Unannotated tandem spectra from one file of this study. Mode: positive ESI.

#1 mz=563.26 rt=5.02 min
415.069; 105
434.417; 111
466.489; 134
515.710; 99
518.478; 148
526.129; 92
544.466; 999
545.381; 489
546.194; 534
547.262; 157

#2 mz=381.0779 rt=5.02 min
140.082; 59
202.152; 520
203.197; 999
239.113; 51
365.313; 50
366.331; 255

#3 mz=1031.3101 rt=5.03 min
463.339; 553
594.416; 309
693.459; 394
707.520; 895
708.468; 253
786.469; 999
787.502; 334
800.568; 434
917.490; 404
958.651; 304

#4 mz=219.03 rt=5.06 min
148.156; 49
159.087; 69
175.200; 157
200.023; 999
201.064; 277

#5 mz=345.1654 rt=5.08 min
156.081; 111
213.206; 155
228.267; 553
231.112; 127
255.146; 192
285.160; 203
301.254; 113
326.214; 381
327.255; 999
328.224; 160

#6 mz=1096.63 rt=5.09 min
727.357; 117
745.427; 170
754.543; 317
755.533; 85
998.612; 50
1060.652; 131
1061.624; 69
1077.928; 80
1078.650; 999
1079.634; 435

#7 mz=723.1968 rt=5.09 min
480.223; 267
595.473; 325
610.362; 211
611.480; 613
681.351; 229
682.499; 394
706.111; 999
707.336; 733
708.298; 893
709.334; 287

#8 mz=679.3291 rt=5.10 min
336.263; 831
337.305; 546
527.308; 480
547.154; 295
561.542; 608
562.420; 286
564.431; 277
660.506; 999
661.388; 762
662.430; 708

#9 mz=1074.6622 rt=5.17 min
723.474; 300
724.507; 507
725.519; 168
830.511; 265
831.489; 999
832.519; 434
962.641; 282
963.590; 165
1003.583; 222
1047.652; 189

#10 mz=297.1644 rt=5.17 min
140.051; 130
206.171; 116
225.252; 210
236.187; 101
237.256; 131
252.272; 124
261.285; 106
278.242; 999
279.200; 601
280.216; 181

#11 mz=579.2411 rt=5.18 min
427.232; 230
444.372; 159
462.226; 201
465.314; 159
479.416; 146
506.875; 166
560.461; 999
561.617; 757
562.367; 674
563.154; 283

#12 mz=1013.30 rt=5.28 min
509.217; 259
671.263; 534
689.274; 356
833.255; 638
851.329; 999
852.348; 236
953.305; 796
954.407; 210
993.914; 206
995.231; 281

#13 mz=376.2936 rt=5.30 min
140.163; 352
258.203; 999
259.217; 56
285.271; 41
357.286; 197
358.365; 89
359.313; 78

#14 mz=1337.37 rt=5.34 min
671.235; 221
833.290; 253
851.372; 253
995.341; 470
1013.283; 463
1157.373; 433
1175.352; 978
1176.441; 213
1277.362; 999
1278.429; 288

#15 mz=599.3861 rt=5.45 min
266.133; 118
283.153; 168
284.190; 64
299.348; 182
301.160; 999
581.392; 131

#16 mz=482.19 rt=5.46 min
140.134; 97
349.664; 100
354.247; 113
382.413; 126
423.311; 114
438.378; 145
446.315; 105
463.470; 963
464.455; 999
465.564; 168

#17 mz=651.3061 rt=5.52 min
406.136; 178
504.245; 378
533.185; 155
535.265; 133
551.370; 192
606.527; 182
607.409; 212
632.320; 999
633.374; 769
634.299; 427

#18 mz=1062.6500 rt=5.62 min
723.440; 336
724.520; 599
816.692; 500
817.531; 999
818.484; 218
831.525; 222
948.663; 377
989.719; 286
1033.678; 244
1043.574; 286

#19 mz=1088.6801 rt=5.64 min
723.438; 470
724.505; 190
844.432; 999
845.545; 462
975.640; 237
976.703; 157
1016.720; 220
1069.862; 261
1070.657; 632
1071.591; 442

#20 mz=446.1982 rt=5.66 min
328.195; 56
330.193; 172
411.300; 44
427.316; 65
429.282; 999
430.280; 229

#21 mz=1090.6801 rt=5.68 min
724.422; 243
725.514; 155
844.694; 260
845.559; 470
846.520; 290
976.544; 191
977.630; 183
1071.721; 848
1072.659; 999
1073.547; 318

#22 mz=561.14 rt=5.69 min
429.327; 99
445.099; 143
500.346; 107
501.387; 270
516.348; 98
524.188; 144
525.282; 121
542.369; 999
543.315; 383
544.416; 116

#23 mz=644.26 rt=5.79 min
526.381; 379
527.506; 350
528.351; 237
529.308; 152
530.399; 221
599.480; 160
624.839; 280
625.516; 679
626.375; 999
627.356; 666

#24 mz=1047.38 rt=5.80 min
708.564; 725
709.533; 460
723.494; 513
801.567; 771
802.524; 999
803.514; 404
816.526; 350
932.653; 396
933.574; 398
974.672; 293

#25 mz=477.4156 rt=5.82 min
316.232; 169
347.198; 94
359.354; 113
369.257; 88
387.287; 999
405.327; 146
432.424; 86
458.433; 621
459.258; 575
460.363; 163

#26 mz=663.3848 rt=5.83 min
305.253; 181
365.187; 999
421.222; 443
501.398; 919
502.422; 147
516.241; 99
619.360; 98
644.360; 321
645.356; 457
646.396; 128

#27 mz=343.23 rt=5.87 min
118.150; 303
140.105; 227
180.157; 216
230.280; 178
283.287; 313
284.270; 382
306.076; 221
324.247; 999
325.225; 623
326.337; 697

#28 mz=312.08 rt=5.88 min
177.184; 125
221.168; 162
241.261; 188
253.302; 143
265.244; 237
267.314; 204
293.233; 999
294.188; 785
295.214; 500
296.271; 249

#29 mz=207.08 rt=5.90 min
84.102; 142
135.085; 474
147.015; 471
158.155; 189
162.071; 704
163.115; 118
178.135; 134
179.151; 112
188.100; 999
189.118; 565

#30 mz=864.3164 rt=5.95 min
414.399; 123
747.484; 211
789.752; 139
819.260; 140
820.572; 195
844.840; 999
845.820; 681
846.751; 400
847.654; 340
848.517; 109

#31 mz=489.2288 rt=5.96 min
326.242; 134
371.324; 550
372.343; 97
374.173; 129
375.199; 102
430.395; 131
431.508; 97
470.413; 999
471.384; 828
472.361; 333

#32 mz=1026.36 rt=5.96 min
533.859; 104
854.855; 83
966.688; 79
969.739; 85
983.037; 83
1006.410; 183
1007.135; 999
1008.221; 530
1009.135; 804
1010.336; 102

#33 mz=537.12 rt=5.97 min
194.140; 292
419.413; 576
420.344; 281
423.356; 529
424.492; 274
478.984; 402
517.900; 868
518.685; 999
519.474; 696
520.451; 698

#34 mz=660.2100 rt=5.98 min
343.143; 938
439.346; 301
531.428; 317
544.375; 341
545.434; 200
624.357; 198
640.886; 466
641.520; 863
642.368; 999
643.419; 177

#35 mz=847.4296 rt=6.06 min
687.327; 160
733.560; 151
734.511; 210
803.207; 160
804.336; 183
828.930; 156
829.651; 321
830.611; 999
831.514; 758
832.821; 155

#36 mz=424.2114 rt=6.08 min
232.224; 94
233.207; 163
250.222; 331
251.197; 638
372.252; 115
390.171; 54
391.248; 66
407.329; 507
408.294; 999

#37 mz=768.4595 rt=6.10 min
577.084; 173
639.374; 177
653.399; 150
723.531; 184
724.289; 136
736.628; 151
749.167; 959
749.923; 872
750.889; 999
759.292; 210

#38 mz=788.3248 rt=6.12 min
641.278; 210
659.267; 167
672.558; 312
743.594; 427
755.967; 149
765.225; 223
766.317; 161
768.872; 999
769.675; 619
770.484; 756

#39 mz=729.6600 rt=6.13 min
226.181; 159
527.380; 155
613.369; 268
614.240; 203
615.335; 201
685.323; 189
686.391; 191
710.449; 515
711.537; 789
712.587; 999

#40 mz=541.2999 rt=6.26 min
361.150; 168
409.244; 326
423.337; 244
424.327; 145
427.276; 191
444.230; 999
522.548; 772
523.471; 749
524.436; 356
525.320; 174

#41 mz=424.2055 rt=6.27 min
232.153; 255
233.197; 45
250.142; 884
251.198; 92
371.298; 98
389.424; 45
390.227; 65
406.293; 305
407.234; 999
408.205; 156

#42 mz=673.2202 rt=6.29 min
330.308; 268
331.124; 999
406.109; 254
527.195; 254
555.383; 485
556.474; 395
653.771; 197
654.378; 742
655.318; 855
656.408; 432

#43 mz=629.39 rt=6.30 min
497.298; 142
499.279; 236
509.281; 245
513.325; 191
569.193; 196
584.214; 323
598.310; 255
610.325; 999
611.293; 692
612.281; 333

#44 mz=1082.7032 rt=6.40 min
727.441; 81
739.540; 66
740.500; 242
741.452; 62
745.471; 120
1046.615; 132
1047.583; 63
1063.680; 422
1064.635; 999
1065.612; 391

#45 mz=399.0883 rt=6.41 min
250.105; 999
283.258; 76
284.156; 72
298.160; 420
309.308; 86
336.312; 122
354.260; 80
380.296; 463
381.225; 512
382.226; 458

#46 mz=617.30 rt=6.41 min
469.251; 225
488.306; 176
499.454; 335
500.373; 232
502.306; 173
557.243; 371
572.278; 198
598.315; 821
599.359; 999
600.419; 272

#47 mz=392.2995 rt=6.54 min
274.252; 966
275.235; 319
331.277; 135
333.232; 181
347.265; 157
348.368; 223
349.346; 119
373.222; 999
374.268; 762
375.312; 651

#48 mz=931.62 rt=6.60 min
588.126; 206
615.264; 223
661.374; 584
689.386; 264
816.443; 229
888.272; 205
912.005; 446
913.194; 999
914.506; 832
915.403; 281

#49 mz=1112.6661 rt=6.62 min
743.485; 78
761.439; 130
769.399; 51
770.470; 363
771.495; 51
1075.678; 49
1076.603; 63
1093.591; 401
1094.532; 999
1095.595; 204

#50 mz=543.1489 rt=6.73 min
201.118; 224
293.126; 311
409.122; 687
410.321; 152
444.215; 999
445.283; 191
523.645; 139
524.328; 341
525.243; 525
526.335; 209

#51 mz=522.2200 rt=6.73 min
180.046; 494
401.145; 459
408.390; 288
409.320; 258
461.115; 354
478.376; 298
503.376; 843
504.312; 609
505.298; 999
514.138; 274

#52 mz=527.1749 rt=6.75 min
347.143; 879
348.315; 112
365.159; 999
366.303; 131
393.170; 147
428.293; 339
467.164; 570
468.223; 114
509.216; 332
510.291; 78

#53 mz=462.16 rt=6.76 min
443.275; 56
444.418; 150
445.221; 999
446.267; 213

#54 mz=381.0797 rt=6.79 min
250.215; 314
267.257; 122
320.185; 138
337.195; 92
344.339; 127
362.191; 599
363.264; 352
364.212; 999
365.085; 117
371.955; 102

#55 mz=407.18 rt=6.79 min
215.209; 87
232.223; 128
233.217; 58
250.191; 197
348.232; 72
371.188; 86
372.186; 217
389.465; 143
390.207; 999
391.329; 85

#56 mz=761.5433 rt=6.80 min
527.218; 260
631.399; 191
646.442; 248
647.419; 214
717.379; 229
725.421; 188
742.372; 596
743.377; 999
744.392; 458
752.233; 173

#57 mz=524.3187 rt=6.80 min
180.046; 512
181.166; 201
303.229; 57
327.176; 415
345.215; 999
505.258; 129
506.322; 137
507.276; 137
508.249; 99
514.449; 60

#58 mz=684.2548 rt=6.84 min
407.085; 85
504.168; 999
505.324; 125
570.325; 100
583.348; 86
584.294; 74
640.462; 69
665.324; 219
666.267; 243
667.286; 164

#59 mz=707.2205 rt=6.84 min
365.276; 999
463.361; 335
526.260; 227
527.285; 191
592.287; 220
594.332; 251
687.443; 436
688.437; 652
689.308; 454
690.366; 305

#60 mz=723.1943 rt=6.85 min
381.112; 999
594.342; 139
607.401; 162
608.395; 146
610.377; 151
649.653; 133
679.387; 133
704.372; 508
705.423; 910
706.339; 312

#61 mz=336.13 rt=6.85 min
142.079; 211
204.234; 163
218.130; 271
275.107; 156
277.251; 108
291.294; 203
317.199; 999
318.318; 404
319.246; 205
326.345; 117

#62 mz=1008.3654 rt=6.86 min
324.917; 271
486.883; 227
685.415; 188
877.291; 126
965.424; 136
972.606; 129
988.502; 276
989.242; 310
990.300; 999
991.402; 571

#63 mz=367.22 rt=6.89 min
203.116; 75
204.201; 67
278.280; 57
306.197; 83
348.214; 106
350.285; 999

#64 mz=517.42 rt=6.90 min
354.269; 160
385.336; 162
402.327; 145
426.186; 163
472.430; 125
498.293; 639
499.255; 999
500.360; 318
507.418; 291
508.564; 149

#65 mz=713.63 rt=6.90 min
527.323; 595
543.235; 306
597.491; 279
612.211; 391
613.426; 283
652.283; 226
669.320; 212
694.273; 999
695.339; 766
696.262; 501

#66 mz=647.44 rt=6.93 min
416.306; 362
515.353; 215
531.200; 553
532.560; 188
533.404; 367
534.297; 195
602.348; 223
628.353; 999
629.393; 971
630.295; 331

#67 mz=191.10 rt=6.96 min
127.165; 173
128.104; 63
129.167; 47
130.155; 83
144.145; 88
172.111; 298
173.120; 999
174.191; 121

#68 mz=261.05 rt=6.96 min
129.138; 471
130.153; 180
148.188; 181
172.169; 128
197.201; 197
201.128; 107
215.275; 142
242.197; 786
243.178; 999
244.288; 691

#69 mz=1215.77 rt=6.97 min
1090.177; 650
1101.575; 370
1133.653; 408
1143.587; 509
1149.273; 391
1170.561; 649
1192.968; 543
1196.394; 455
1197.414; 999
1198.297; 747

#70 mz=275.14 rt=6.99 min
156.091; 999
157.069; 882
158.164; 456
175.198; 219
228.022; 223
229.201; 103
256.149; 470
257.201; 277
258.194; 167
265.105; 163

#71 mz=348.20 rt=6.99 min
185.187; 526
189.173; 140
213.227; 538
227.217; 240
231.091; 999
248.190; 166
292.090; 370
329.217; 516
330.198; 666
331.325; 216

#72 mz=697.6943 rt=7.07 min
476.383; 351
527.251; 999
550.423; 252
567.296; 249
596.355; 607
652.427; 262
653.479; 227
678.324; 895
679.360; 656
680.348; 367

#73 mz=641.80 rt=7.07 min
512.346; 229
525.337; 344
526.288; 305
527.270; 386
528.394; 353
596.453; 332
597.332; 204
622.331; 913
623.230; 999
624.272; 583

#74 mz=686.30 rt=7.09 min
423.222; 241
424.375; 518
441.371; 514
506.125; 228
554.463; 289
556.406; 196
641.222; 249
667.396; 932
668.455; 999
669.421; 343

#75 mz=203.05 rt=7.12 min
112.065; 80
113.100; 52
142.109; 999
143.090; 134
157.191; 60
183.152; 120
184.146; 79
185.180; 216
186.089; 47
192.067; 87

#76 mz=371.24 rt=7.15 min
118.052; 203
215.164; 66
232.158; 89
241.217; 66
250.177; 722
251.283; 156
254.229; 999
352.197; 99
353.246; 236
354.295; 70

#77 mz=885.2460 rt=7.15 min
543.217; 102
544.099; 161
631.331; 131
645.413; 999
646.490; 116
843.215; 52
867.434; 85
868.419; 185
869.400; 190
870.387; 85

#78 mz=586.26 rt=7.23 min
301.227; 599
424.350; 556
438.987; 151
470.299; 363
472.130; 175
527.308; 267
541.541; 162
567.348; 989
568.350; 999
569.361; 320

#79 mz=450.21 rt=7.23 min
222.992; 539
330.314; 168
381.047; 439
403.076; 999
405.348; 204
414.277; 199
420.421; 285
431.213; 831
432.289; 890
433.327; 128

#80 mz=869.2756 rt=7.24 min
526.137; 312
527.211; 652
528.229; 999
738.544; 134
754.536; 128
827.447; 142
851.420; 208
852.413; 741
853.397; 630
854.391; 201

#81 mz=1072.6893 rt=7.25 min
463.361; 479
594.467; 293
707.460; 914
708.650; 315
756.672; 280
828.527; 999
829.592; 519
959.553; 548
960.695; 350
1054.713; 399

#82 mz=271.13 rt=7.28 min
182.114; 349
183.132; 94
200.161; 158
201.131; 147
211.233; 904
213.090; 97
252.117; 100
253.188; 999
254.176; 158
255.149; 87

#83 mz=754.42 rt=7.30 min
429.283; 258
554.849; 274
589.091; 231
607.330; 232
624.265; 336
625.396; 272
640.516; 228
735.322; 999
736.390; 992
737.417; 253

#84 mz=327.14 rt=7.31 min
133.157; 100
195.143; 103
266.280; 176
280.143; 147
282.240; 157
283.177; 168
308.153; 999
309.178; 700
310.298; 672
317.655; 187

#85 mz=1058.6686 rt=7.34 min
463.314; 392
594.408; 247
707.499; 861
708.501; 222
742.547; 219
814.509; 999
815.579; 396
945.580; 452
986.634; 228
1040.564; 320

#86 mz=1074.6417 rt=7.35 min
479.377; 135
610.348; 105
723.473; 620
758.505; 138
830.458; 999
831.460; 216
961.583; 256
1002.717; 172
1046.671; 115
1056.670; 210

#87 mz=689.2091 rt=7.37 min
347.163; 296
365.189; 214
509.212; 999
510.292; 183
527.303; 770
528.273; 141
569.262; 97
629.271; 643
630.343; 141
671.332; 171

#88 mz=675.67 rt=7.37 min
407.105; 416
467.129; 390
527.269; 558
528.487; 274
614.109; 334
615.148; 358
632.446; 281
656.308; 999
657.255; 925
658.233; 830

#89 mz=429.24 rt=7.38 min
249.137; 277
338.992; 262
368.125; 258
385.205; 297
410.218; 917
411.266; 999
412.286; 443
418.987; 283
419.767; 252
420.374; 281

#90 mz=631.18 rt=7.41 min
469.226; 379
541.133; 285
557.290; 325
570.238; 806
571.294; 522
600.325; 322
612.237; 999
613.151; 859
614.140; 851
620.990; 388

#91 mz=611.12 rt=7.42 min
445.252; 236
491.149; 264
537.480; 275
550.067; 415
550.999; 325
566.184; 286
568.130; 234
592.134; 651
593.229; 999
594.223; 379

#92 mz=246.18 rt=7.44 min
146.184; 417
172.205; 89
175.129; 54
189.236; 92
227.125; 56
228.176; 172
229.169; 999
230.217; 70

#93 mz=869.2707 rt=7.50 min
526.162; 240
527.221; 999
689.160; 82
706.146; 95
754.669; 112
808.214; 160
849.643; 77
850.396; 151
851.491; 259
852.531; 105

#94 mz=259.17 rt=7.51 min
129.166; 200
140.069; 978
141.110; 999
199.219; 121
213.245; 146
214.207; 261
222.187; 194
240.135; 540
241.198; 693
250.306; 230

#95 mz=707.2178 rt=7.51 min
362.243; 308
429.112; 322
527.268; 999
543.171; 331
645.266; 424
658.014; 349
685.368; 310
686.311; 617
687.244; 950
688.207; 320

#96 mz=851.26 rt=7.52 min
509.249; 736
510.250; 138
527.241; 320
671.228; 982
672.262; 265
689.233; 999
690.319; 346
791.273; 901
792.370; 287
833.306; 183

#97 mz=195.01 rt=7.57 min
129.064; 48
137.148; 46
150.128; 124
151.175; 170
154.152; 89
174.032; 145
176.025; 58
177.122; 999
178.150; 106

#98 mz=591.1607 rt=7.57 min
255.194; 350
428.288; 313
471.197; 254
500.175; 282
530.071; 321
531.184; 361
572.250; 999
573.234; 784
581.214; 411
582.022; 267

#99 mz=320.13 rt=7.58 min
204.162; 469
229.252; 127
250.225; 176
261.297; 428
274.163; 227
275.259; 192
301.166; 999
302.200; 713
303.259; 487
310.365; 176

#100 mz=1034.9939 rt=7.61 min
530.753; 283
709.519; 322
710.541; 386
711.468; 368
803.584; 286
920.745; 291
1015.651; 961
1016.586; 999
1017.540; 645
1018.477; 345

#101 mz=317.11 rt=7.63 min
180.085; 249
228.207; 207
229.225; 80
271.250; 116
272.260; 999
273.148; 849
298.130; 270
299.164; 273
300.172; 99
307.109; 85

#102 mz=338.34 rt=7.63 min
173.207; 108
257.225; 215
272.180; 131
277.229; 159
293.253; 180
301.172; 90
303.339; 318
319.200; 999
320.196; 638
321.293; 719

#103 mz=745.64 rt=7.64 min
403.145; 538
527.304; 788
565.085; 379
599.330; 268
625.214; 458
685.181; 477
726.525; 742
727.556; 999
728.414; 911
729.391; 307

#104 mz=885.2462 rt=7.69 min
542.206; 257
738.210; 181
764.173; 200
765.209; 189
769.407; 183
824.087; 245
840.455; 175
865.467; 290
866.306; 999
867.368; 744

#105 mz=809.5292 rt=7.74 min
647.260; 120
661.257; 116
678.270; 121
679.421; 208
689.305; 125
764.276; 164
765.485; 138
790.404; 999
791.511; 820
792.540; 192

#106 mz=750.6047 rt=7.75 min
405.239; 197
660.138; 223
690.070; 242
691.265; 238
706.274; 212
727.676; 285
731.285; 999
732.201; 886
733.225; 711
741.000; 229

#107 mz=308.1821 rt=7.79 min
175.108; 225
236.236; 212
247.066; 359
262.212; 258
263.278; 406
264.216; 206
272.292; 219
289.137; 999
290.205; 779
291.181; 607

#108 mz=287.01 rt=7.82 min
200.161; 97
208.218; 133
225.977; 326
227.180; 340
240.221; 122
251.198; 159
258.232; 119
268.129; 573
269.106; 999
270.297; 207

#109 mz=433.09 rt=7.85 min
207.168; 438
313.099; 95
327.097; 96
342.244; 78
365.167; 999
386.374; 117
387.110; 712
388.254; 85
414.345; 194
415.300; 263

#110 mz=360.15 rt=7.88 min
239.117; 199
240.160; 81
269.209; 109
299.084; 999
300.199; 204
315.205; 105
316.365; 93
341.173; 341
342.180; 367
343.141; 138

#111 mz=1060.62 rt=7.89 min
595.374; 230
707.507; 559
708.535; 746
709.532; 258
723.472; 229
814.500; 425
815.527; 999
816.534; 642
946.691; 430
1041.665; 255

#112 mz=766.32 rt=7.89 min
534.487; 186
649.416; 181
650.459; 224
721.288; 282
742.948; 258
743.611; 190
747.334; 999
748.275; 794
749.340; 204
755.921; 225

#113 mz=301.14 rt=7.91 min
211.056; 165
233.033; 291
241.128; 171
245.158; 317
255.135; 207
257.020; 150
282.148; 289
283.089; 999
284.126; 405
292.242; 197

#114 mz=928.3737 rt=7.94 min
424.393; 462
504.321; 345
585.217; 412
633.176; 358
883.417; 348
884.453; 321
908.721; 584
909.429; 999
910.290; 723
911.300; 423

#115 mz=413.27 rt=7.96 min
212.157; 315
292.139; 363
293.214; 306
301.257; 835
352.122; 675
353.152; 700
367.125; 243
394.253; 859
395.219; 999
396.158; 380

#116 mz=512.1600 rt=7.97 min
349.182; 506
374.057; 491
391.188; 287
392.134; 999
445.222; 413
450.979; 447
452.061; 968
493.220; 692
494.193; 780
495.192; 500

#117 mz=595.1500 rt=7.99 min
351.126; 233
463.236; 179
474.939; 150
481.281; 250
550.283; 202
558.346; 147
576.245; 999
577.223; 658
578.122; 160
585.169; 150

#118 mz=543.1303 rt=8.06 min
364.006; 149
365.116; 955
382.327; 141
383.284; 152
430.271; 244
446.094; 284
526.261; 375
527.218; 515
528.278; 999
529.234; 186

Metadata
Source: Bacillus
Instrument: LTQ FT
Method: nanoDESI LTQ FT
Material: bacterial colony
Data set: MS/MS networking guided analysis of molecule and gene cluster families - Figure 1
